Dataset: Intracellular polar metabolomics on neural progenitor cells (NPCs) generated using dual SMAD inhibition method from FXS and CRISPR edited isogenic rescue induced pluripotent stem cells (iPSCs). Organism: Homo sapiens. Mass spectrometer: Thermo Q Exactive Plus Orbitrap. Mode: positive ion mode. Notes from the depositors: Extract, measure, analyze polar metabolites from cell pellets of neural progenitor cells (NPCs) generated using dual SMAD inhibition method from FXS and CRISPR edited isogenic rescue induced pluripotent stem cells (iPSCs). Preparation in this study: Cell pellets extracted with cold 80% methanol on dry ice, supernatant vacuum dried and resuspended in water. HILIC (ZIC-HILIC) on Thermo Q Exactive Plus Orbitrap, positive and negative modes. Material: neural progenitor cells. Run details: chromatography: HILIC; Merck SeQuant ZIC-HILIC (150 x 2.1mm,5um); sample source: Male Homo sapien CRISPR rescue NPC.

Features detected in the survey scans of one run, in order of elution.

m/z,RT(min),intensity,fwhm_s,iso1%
72.045,7.18,6.8e4,20,-
163.123,7.18,6.4e4,13,-
123.085,7.20,4.4e5,142,-
141.121,7.20,2.0e5,76,-
89.116,7.20,9.9e4,17,-
91.095,7.20,7.6e4,46,-
170.064,7.20,6.4e4,30,-
133.133,7.20,6.0e4,13,-
164.067,7.23,2.8e5,92,-
173.092,7.23,2.7e5,16,-
150.128,7.23,2.0e5,23,-
124.041,7.23,8.9e4,21,-
124.112,7.23,5.3e4,11,-
196.144,7.23,4.4e4,7,-
161.165,7.25,2.4e5,73,-
280.983,7.25,5.7e4,17,-
147.055,7.25,5.0e4,21,-
166.053,7.27,2.6e5,14,-
385.128,7.27,1.2e5,14,-
185.165,7.27,1.2e5,79,-
192.138,7.27,1.2e5,110,-
248.233,7.27,7.5e4,24,-
124.052,7.27,6.5e4,11,-
223.107,7.27,5.6e4,10,-
248.169,7.27,5.5e4,19,-
153.121,7.27,5.5e4,13,-
214.126,7.27,5.3e4,11,-
292.035,7.30,7.8e4,13,-
332.331,7.30,7.6e4,22,-
142.123,7.30,6.6e4,59,-
230.102,7.30,6.1e4,16,-
245.113,7.30,4.0e4,11,-
284.196,7.32,1.9e5,13,-
261.126,7.32,1.7e5,17,-
428.275,7.32,1.6e5,14,-
339.264,7.32,8.2e4,17,-
87.056,7.32,7.9e4,20,-
174.102,7.32,7.5e4,22,-
313.175,7.32,7.4e4,43,-
118.092,7.32,7.0e4,23,-
112.039,7.32,7.0e4,46,-
189.113,7.32,6.7e4,14,-
141.006,7.32,6.3e4,33,-
134.071,7.32,5.7e4,14,-
150.091,7.32,4.8e4,26,-
227.139,7.32,3.7e4,16,-
176.118,7.35,2.4e5,47,-
204.086,7.35,1.6e5,24,-
80.948,7.35,1.4e5,46,-
253.147,7.35,9.4e4,67,-
279.118,7.35,7.9e4,9,-
365.206,7.35,7.6e4,46,-
161.096,7.35,7.4e4,66,-
178.097,7.35,7.2e4,11,-
101.017,7.35,6.9e4,16,-
114.128,7.35,6.8e4,33,-
344.227,7.35,5.2e4,11,-
196.116,7.35,4.7e4,16,-
108.081,7.35,4.4e4,10,-
194.107,7.35,4.4e4,9,-
344.090,7.37,2.1e5,9,-
118.082,7.37,1.8e5,19,-
222.116,7.37,1.2e5,40,-
259.092,7.37,7.8e4,7,-
269.039,7.37,7.3e4,7,-
226.107,7.37,5.4e4,13,-
182.085,7.37,4.9e4,24,-
181.133,7.37,4.0e4,13,-
158.154,7.39,3.4e5,27,-
247.057,7.39,3.4e5,11,-
214.098,7.39,3.0e5,27,-
195.106,7.39,2.4e5,27,-
255.101,7.39,2.1e5,9,-
189.087,7.39,1.5e5,17,-
172.060,7.39,1.2e5,14,-
333.168,7.39,1.0e5,9,-
207.097,7.39,8.2e4,13,-
203.102,7.39,7.2e4,23,-
169.072,7.39,6.0e4,32,-
163.112,7.39,5.7e4,42,-
236.139,7.39,5.6e4,11,-
388.341,7.39,5.1e4,17,-
319.093,7.39,4.9e4,6,-
195.088,7.39,4.0e4,10,-
168.076,7.42,3.8e5,10,-
213.094,7.42,2.0e5,29,-
188.092,7.42,8.9e4,116,-
182.033,7.42,8.7e4,14,-
128.143,7.42,6.0e4,9,-
206.092,7.42,5.9e4,11,-
209.128,7.42,4.4e4,9,-
220.108,7.42,3.6e4,11,-
297.111,7.44,2.0e5,11,-
117.066,7.44,5.9e4,13,-
189.123,7.46,3.0e5,29,-
177.139,7.46,6.3e4,10,-
122.086,7.46,5.7e4,16,-
122.096,7.46,5.4e4,13,-
259.190,7.46,5.3e4,29,-
222.097,7.46,4.8e4,9,-
